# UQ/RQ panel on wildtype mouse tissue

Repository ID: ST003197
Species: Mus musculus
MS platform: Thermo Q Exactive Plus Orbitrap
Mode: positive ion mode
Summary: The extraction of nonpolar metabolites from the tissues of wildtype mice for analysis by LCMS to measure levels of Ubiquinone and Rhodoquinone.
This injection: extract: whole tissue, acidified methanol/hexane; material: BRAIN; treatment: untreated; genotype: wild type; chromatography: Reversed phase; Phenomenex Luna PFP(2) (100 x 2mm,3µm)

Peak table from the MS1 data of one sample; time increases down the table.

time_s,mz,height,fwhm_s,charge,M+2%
115,768.779,2.1e4,12,-,-
115,815.675,7.8e4,1,-,-
115,773.597,2.6e4,1,-,-
115,878.513,2.1e4,3,-,-
115,861.509,3.2e4,1,-,-
115,830.500,2.9e4,1,-,-
115,918.538,2.1e4,3,-,-
115,828.538,3.1e4,1,-,-
115,824.597,2.2e4,2,-,-
115,760.214,2.0e4,1,-,-
115,826.569,2.6e4,6,-,-
116,820.582,3.7e4,1,-,-
116,906.593,3.6e4,1,-,-
116,822.528,3.1e4,7,-,-
116,765.521,2.7e4,7,-,-
116,748.539,7.9e4,6,-,-
116,892.498,2.4e4,7,-,-
116,850.527,2.1e4,2,-,-
116,612.540,3.3e4,1,-,-
117,842.578,2.7e4,2,-,-
117,741.523,2.5e4,8,-,-
117,830.555,2.9e4,2,-,-
117,828.553,3.0e4,2,-,-
117,772.598,5.4e4,3,-,-
117,868.495,2.4e4,6,-,-
118,828.540,3.6e4,1,-,-
118,803.579,3.2e4,3,-,-
118,861.517,3.1e4,1,1,-
118,752.277,2.9e4,57,-,-
118,839.641,4.0e4,18,-,-
118,788.913,2.1e4,1,-,-
118,886.547,3.9e4,1,-,-
118,776.855,3.4e4,3,-,-
119,874.477,3.4e4,6,-,-
119,906.621,3.6e4,2,-,-
119,749.521,3.9e4,2,-,-
119,877.540,2.2e4,1,-,-
119,776.789,2.1e4,2,-,-
119,816.532,5.7e4,18,-,-
119,760.873,3.2e4,2,-,-
119,765.507,2.3e4,3,-,-
119,749.545,3.1e4,1,-,-
119,850.528,2.0e4,1,-,-
120,861.502,3.2e4,3,-,-
120,637.551,5.4e4,95,-,-
120,906.591,3.5e4,3,-,-
120,822.543,2.3e4,2,-,-
120,903.571,2.0e4,1,-,-
120,828.547,3.4e4,3,-,-
120,772.592,5.5e4,3,-,-
120,826.568,2.4e4,5,-,-
120,862.529,2.3e4,1,-,-
120,872.560,2.0e4,5,-,-
120,681.483,1.9e4,9,-,-
121,852.486,3.3e4,2,-,-
121,665.460,2.5e4,3,-,-
121,760.216,2.1e4,2,-,-
121,830.556,3.0e4,4,1,-
121,842.582,2.6e4,2,-,-
121,854.562,1.9e4,2,-,-
121,820.568,3.5e4,1,-,-
121,874.490,3.2e4,2,-,-
121,768.845,2.2e4,5,-,-
122,803.568,3.2e4,11,-,-
122,820.586,3.2e4,1,-,-
122,819.594,3.1e4,1,-,-
122,853.499,2.1e4,5,-,-
122,826.579,3.0e4,3,-,-
122,862.527,2.7e4,2,-,-
122,685.393,2.4e4,1,-,-
123,773.596,2.2e4,5,-,-
123,741.524,2.3e4,6,-,-
123,845.532,2.1e4,8,-,-
123,641.363,2.5e4,2,-,-
124,776.854,3.1e4,8,-,-
124,820.560,3.7e4,1,-,-
124,861.518,2.6e4,3,-,-
124,862.506,2.8e4,1,-,-
124,752.840,3.0e4,70,-,-
124,822.534,2.8e4,5,-,-
124,772.585,5.1e4,1,-,-
124,749.543,3.5e4,4,-,-
125,803.580,2.8e4,1,-,-
125,861.497,2.4e4,1,-,-
125,772.596,5.4e4,1,1,-
125,892.509,2.4e4,1,-,-
125,830.555,3.3e4,1,-,-
125,862.527,2.3e4,1,1,-
125,906.618,3.7e4,4,-,-
125,600.503,2.6e4,30,-,-
125,872.564,2.3e4,1,-,-
125,824.595,2.1e4,2,-,-
126,876.556,4.7e4,12,-,-
126,827.569,2.1e4,6,-,-
126,772.583,5.7e4,7,-,-
126,706.546,3.9e4,32,-,-
127,830.576,4.7e4,7,-,-
127,820.589,3.8e4,2,-,-
127,906.588,3.4e4,3,-,-
127,772.599,6.4e4,2,-,-
127,776.787,2.7e4,8,-,-
127,788.914,2.6e4,8,-,-
127,826.572,4.0e4,5,-,-
127,803.570,2.8e4,10,-,-
127,882.510,2.7e4,6,-,-
127,752.784,2.7e4,26,-,-
127,829.560,4.1e4,5,-,-
127,850.545,2.9e4,2,-,-
127,819.583,3.2e4,7,-,-
127,906.616,3.9e4,1,-,-
127,765.525,2.5e4,9,-,-
127,819.589,3.3e4,7,-,-
127,918.539,2.7e4,10,-,-
128,773.598,2.3e4,6,-,-
128,872.552,2.3e4,7,-,-
128,863.523,2.2e4,1,-,-
128,839.632,4.1e4,3,-,-
128,852.493,3.6e4,15,1,-
128,929.771,2.4e4,16,-,-
128,831.555,2.3e4,5,-,-
128,725.529,6.8e4,95,-,-
128,805.563,3.4e4,13,-,-
128,861.515,2.6e4,7,-,-
128,878.563,2.4e4,2,-,-
128,892.503,2.4e4,6,-,-
128,803.563,3.5e4,1,-,-
128,831.543,2.2e4,2,-,-
128,860.625,3.2e4,4,-,-
128,862.526,3.0e4,2,-,-
128,877.542,2.4e4,11,-,-
128,890.457,2.0e4,1,-,-
129,721.564,4.4e4,22,-,-
129,817.552,2.6e4,9,-,-
129,822.540,2.7e4,4,-,-
129,902.565,2.9e4,20,-,-
129,685.392,2.5e4,2,-,-
129,826.569,4.1e4,1,-,-
129,874.481,3.4e4,8,-,-
129,612.537,4.2e4,61,-,-
129,760.873,3.7e4,8,1,-
129,765.516,2.4e4,2,-,-
129,749.574,2.9e4,1,-,-
130,845.533,2.1e4,5,-,-
130,813.528,6.0e4,1,-,-
130,862.512,2.8e4,2,1,-
130,882.499,2.9e4,2,-,-
130,776.263,2.6e4,3,-,-
131,906.619,4.2e4,3,-,-
131,817.556,3.0e4,3,-,-
131,822.524,2.6e4,1,-,-
131,821.566,2.5e4,1,-,-
131,853.498,2.3e4,6,-,-
131,878.544,2.0e4,1,-,-
132,760.873,3.3e4,2,-,-
132,820.565,4.1e4,2,-,-
132,776.789,2.5e4,2,-,-
133,839.643,3.7e4,3,-,-
133,788.915,2.1e4,3,-,-
133,903.570,2.0e4,3,-,-
133,813.547,6.6e4,8,-,-
133,772.594,5.3e4,2,-,-
133,749.544,3.1e4,1,-,-
133,742.541,2.2e4,6,-,-
133,862.512,3.4e4,4,-,-
133,902.593,2.7e4,2,-,-
133,776.264,2.5e4,25,-,-
133,820.584,4.0e4,2,1,-
133,906.594,3.2e4,3,-,-
133,822.539,2.3e4,2,-,-
134,839.549,7.7e4,25,-,-
134,882.509,2.6e4,4,-,-
134,874.481,3.7e4,7,-,-
134,748.579,7.3e4,4,-,-
135,902.566,2.8e4,4,-,-
135,850.548,2.4e4,10,-,-
135,875.495,2.5e4,9,-,-
135,892.501,2.0e4,4,-,-
135,861.519,2.4e4,1,-,-
135,741.524,2.2e4,7,-,-
136,749.543,3.3e4,2,-,-
136,862.528,2.9e4,3,-,-
136,842.569,2.8e4,22,-,-
136,883.527,2.1e4,11,-,-
136,878.548,2.1e4,1,-,-
136,765.525,2.0e4,1,-,-
136,773.943,2.4e4,8,-,-
136,819.583,2.9e4,2,-,-
136,788.915,2.1e4,1,-,-
136,772.581,6.4e4,8,-,-
137,829.550,3.2e4,5,-,-
137,817.550,2.1e4,1,-,-
137,805.577,2.3e4,1,-,-
137,854.560,2.0e4,1,-,-
137,906.621,4.2e4,5,-,-
137,882.495,3.3e4,1,-,-
137,824.599,2.0e4,3,-,-
137,813.545,6.4e4,3,-,-
137,706.553,3.7e4,5,-,-
138,749.543,3.4e4,2,-,-
138,861.513,2.9e4,3,-,-
138,853.499,2.2e4,4,-,-
138,877.550,2.4e4,5,-,-
138,822.544,2.0e4,1,-,-
139,862.513,3.0e4,1,-,-
139,773.595,2.9e4,6,-,-
139,821.587,2.3e4,2,-,-
139,877.543,2.4e4,1,-,-
139,902.596,3.3e4,1,-,-
139,830.577,3.2e4,2,-,-
139,805.566,2.5e4,4,-,-
139,822.531,2.5e4,1,-,-
140,749.544,3.0e4,2,-,-
140,861.496,2.6e4,1,-,-
140,911.551,2.8e4,44,-,-
140,842.583,2.5e4,2,-,-
140,852.485,3.0e4,1,-,-
140,819.585,2.7e4,2,-,-
140,748.579,7.4e4,3,-,-
140,862.524,2.9e4,1,-,-
140,773.598,2.2e4,3,-,-
140,764.501,2.0e4,2,-,-
141,902.592,3.3e4,1,-,-
141,813.524,5.8e4,1,-,-
141,819.596,2.9e4,2,-,-
141,852.497,3.0e4,2,-,-
141,902.565,2.6e4,1,-,-
141,821.591,2.5e4,1,-,-
141,842.569,2.3e4,3,-,-
141,876.560,4.9e4,13,-,-
142,813.544,7.0e4,7,-,-
142,817.557,3.3e4,5,-,-
142,815.682,7.9e4,3,-,-
142,822.544,2.9e4,1,-,-
142,861.498,2.9e4,2,-,-
142,850.549,2.6e4,3,-,-
142,830.556,2.6e4,1,-,-
142,903.569,2.2e4,11,-,-
142,765.522,2.0e4,7,-,-
142,906.617,3.5e4,2,-,-
143,882.511,2.2e4,8,-,-
143,822.528,2.8e4,1,-,-
143,630.549,2.3e4,23,-,-
143,830.571,3.2e4,5,-,-
143,773.613,2.6e4,3,-,-
143,805.567,2.3e4,2,-,-
143,861.518,2.2e4,1,-,-
143,864.531,2.1e4,1,-,-
144,803.568,2.6e4,5,-,-
144,852.499,3.2e4,2,-,-
144,839.643,3.0e4,2,-,-
144,862.516,3.0e4,3,-,-
144,850.548,2.7e4,4,1,-
144,760.295,2.7e4,2,-,-
144,912.559,2.2e4,4,-,-
144,824.593,2.1e4,1,-,-
144,876.554,4.2e4,2,-,-
144,906.623,3.1e4,1,-,-
144,902.593,3.3e4,4,-,-
145,819.584,2.5e4,4,-,-
145,742.545,2.1e4,3,-,-
145,848.552,2.2e4,6,-,-
145,822.541,3.0e4,5,-,-
145,819.594,2.3e4,1,-,-
145,906.596,3.3e4,1,-,-
145,749.544,3.0e4,2,-,-
146,826.565,2.0e4,3,1,-
146,906.622,4.2e4,1,-,-
146,805.569,2.6e4,5,-,-
146,877.551,2.6e4,2,-,-
146,764.503,2.6e4,2,-,-
146,773.600,2.2e4,4,-,-
146,752.785,2.1e4,8,-,-
147,906.595,2.6e4,1,-,-
147,882.507,2.2e4,2,-,-
147,842.581,2.9e4,7,-,-
147,925.509,2.4e4,84,-,-
147,772.583,6.7e4,4,-,-
147,862.512,3.1e4,2,-,-
148,902.590,4.5e4,2,-,-
148,918.542,2.4e4,13,-,-
148,826.575,3.1e4,2,-,-
148,706.552,4.4e4,11,-,-
148,749.546,3.4e4,1,-,-
148,819.596,2.8e4,5,-,-
148,906.599,3.0e4,1,-,-
148,600.503,2.6e4,17,-,-
148,877.552,2.6e4,4,-,-
148,861.518,2.4e4,5,-,-
149,824.606,2.2e4,2,-,-
149,765.521,2.1e4,1,-,-
149,830.568,3.8e4,1,-,-
149,817.556,3.0e4,13,-,-
149,852.498,2.8e4,24,-,-
149,882.492,2.4e4,1,-,-
149,907.526,2.1e4,1,-,-
149,889.574,4.2e4,18,-,-
149,854.563,2.0e4,2,-,-
150,773.596,2.1e4,2,-,-
150,813.524,6.3e4,2,-,-
150,749.574,3.1e4,3,-,-
150,824.598,2.1e4,4,-,-
150,816.534,5.3e4,22,-,-
150,749.546,3.1e4,2,-,-
150,850.564,2.5e4,1,-,-
150,877.556,2.8e4,12,-,-
150,882.518,2.2e4,1,-,-
150,819.586,3.0e4,2,-,-
151,910.548,3.5e4,49,-,-
151,862.528,2.6e4,1,-,-
151,864.523,2.0e4,1,-,-
151,842.569,2.6e4,2,-,-
151,848.553,2.0e4,4,-,-
151,906.595,3.6e4,5,-,-
152,772.587,7.2e4,3,-,-
152,903.570,2.2e4,12,-,-
152,741.525,2.0e4,11,-,-
152,886.550,4.6e4,74,-,-
152,821.568,2.4e4,2,-,-
152,816.541,4.9e4,1,-,-
153,802.562,4.1e4,2,1,-
153,868.519,2.0e4,2,-,-
153,862.515,2.7e4,2,-,-
153,861.516,2.0e4,1,-,-
153,822.543,2.8e4,1,-,-
153,654.551,2.2e4,12,-,-
154,749.545,2.7e4,2,-,-
154,861.492,2.7e4,1,-,-
154,882.494,2.3e4,1,-,-
154,772.582,7.0e4,2,-,-
154,854.548,2.1e4,2,-,-
155,819.584,3.0e4,5,-,-
155,845.534,3.1e4,6,-,-
155,892.504,2.1e4,10,-,-
155,772.583,7.1e4,3,-,-
155,850.551,3.1e4,9,-,-
156,815.529,2.8e4,9,-,-
156,907.512,2.2e4,1,-,-
156,749.528,3.2e4,2,-,-
156,902.564,3.1e4,4,-,-
156,815.693,7.9e4,1,-,-
156,788.916,2.2e4,1,-,-
157,842.574,3.0e4,1,-,-
157,822.543,2.9e4,3,-,-
157,821.589,2.9e4,5,-,-
157,824.591,1.9e4,2,-,-
157,826.571,3.3e4,9,-,-
157,906.595,3.5e4,2,-,-
157,878.540,2.1e4,4,-,-
157,918.540,2.6e4,9,-,-
157,854.562,3.0e4,11,-,-
157,912.554,2.0e4,3,-,-
158,874.481,4.2e4,19,-,-
158,721.568,3.6e4,29,-,-
158,883.518,2.1e4,1,-,-
158,805.569,3.1e4,8,-,-
158,860.628,2.4e4,3,-,-
158,788.915,2.2e4,2,-,-
158,902.592,3.7e4,3,-,-
159,772.594,6.9e4,1,-,-
159,831.551,2.3e4,4,-,-
159,680.479,3.6e4,3,1,-
159,606.552,4.0e4,84,-,-
159,708.504,3.4e4,5,1,-
159,861.513,2.5e4,7,-,-
159,630.547,2.3e4,3,1,-
159,665.460,3.3e4,2,-,-
159,862.512,2.5e4,1,-,-
159,760.215,2.2e4,3,-,-
159,892.514,2.2e4,2,-,-
159,822.536,3.1e4,2,-,-
159,749.575,3.4e4,2,-,-
159,890.458,2.1e4,3,-,-
160,612.539,2.8e4,11,-,-
160,831.552,2.4e4,3,-,-
160,752.277,2.3e4,5,-,-
160,902.564,3.0e4,1,-,-
160,875.497,2.6e4,27,-,-
161,819.596,3.4e4,4,-,-
161,821.586,3.0e4,5,-,-
161,760.875,3.7e4,2,-,-
161,772.580,6.9e4,3,-,-
161,816.536,5.5e4,37,-,-
161,749.575,3.1e4,3,-,-
161,848.553,2.5e4,3,-,-
161,819.582,2.1e4,1,-,-
161,850.552,3.6e4,6,-,-
161,877.563,2.9e4,3,-,-
162,820.589,5.6e4,27,-,-
162,863.534,2.0e4,6,-,-
162,861.511,2.2e4,1,-,-
162,760.215,2.0e4,4,-,-
162,910.543,3.8e4,5,-,-
162,907.522,2.3e4,5,-,-
163,772.591,6.6e4,1,-,-
163,860.496,5.8e4,3,-,-
163,910.553,3.0e4,1,-,-
163,861.521,2.3e4,1,-,-
163,824.600,2.2e4,5,-,-
163,822.544,2.9e4,5,-,-
163,826.565,2.4e4,1,-,-
